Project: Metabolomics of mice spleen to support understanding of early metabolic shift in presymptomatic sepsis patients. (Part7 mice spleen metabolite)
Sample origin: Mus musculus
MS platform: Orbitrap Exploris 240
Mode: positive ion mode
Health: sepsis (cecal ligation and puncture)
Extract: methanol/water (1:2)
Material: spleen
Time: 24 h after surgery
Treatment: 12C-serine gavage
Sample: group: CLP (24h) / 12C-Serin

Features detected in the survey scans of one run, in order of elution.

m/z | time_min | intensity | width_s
248.653 | 4.66 | 5.3e5 | 3
162.076 | 4.66 | 3.6e5 | 3
86.060 | 4.66 | 3.2e5 | 3
612.067 | 4.66 | 3.2e5 | 4
120.066 | 4.66 | 3.1e5 | 5
317.218 | 4.66 | 3.0e5 | 3
644.203 | 4.66 | 3.0e5 | 3
144.066 | 4.66 | 2.8e5 | 5
667.209 | 4.66 | 2.7e5 | 3
261.109 | 4.66 | 2.5e5 | 3
624.394 | 4.67 | 1.8e6 | 3
339.660 | 4.67 | 6.8e5 | 3
375.235 | 4.67 | 4.1e5 | 3
697.789 | 4.67 | 3.3e5 | 3
694.955 | 4.67 | 2.8e5 | 5
147.076 | 4.67 | 2.7e5 | 2
235.129 | 4.68 | 2.0e6 | 3
767.908 | 4.68 | 8.3e5 | 3
755.221 | 4.68 | 4.4e5 | 3
697.956 | 4.68 | 4.3e5 | 3
186.076 | 4.68 | 4.1e5 | 3
604.778 | 4.68 | 3.9e5 | 3
592.772 | 4.68 | 3.8e5 | 3
598.393 | 4.68 | 3.4e5 | 4
204.134 | 4.68 | 2.9e5 | 3
265.085 | 4.69 | 1.5e6 | 3
204.087 | 4.69 | 1.1e6 | 3
592.972 | 4.69 | 9.2e5 | 3
604.377 | 4.69 | 7.2e5 | 3
303.166 | 4.69 | 7.1e5 | 3
593.173 | 4.69 | 6.8e5 | 3
236.113 | 4.69 | 5.8e5 | 3
740.964 | 4.69 | 5.3e5 | 4
598.310 | 4.69 | 5.1e5 | 3
604.578 | 4.69 | 5.0e5 | 3
593.374 | 4.69 | 4.7e5 | 3
740.712 | 4.69 | 3.8e5 | 3
604.178 | 4.69 | 3.8e5 | 3
258.095 | 4.69 | 3.7e5 | 3
754.970 | 4.69 | 2.8e5 | 3
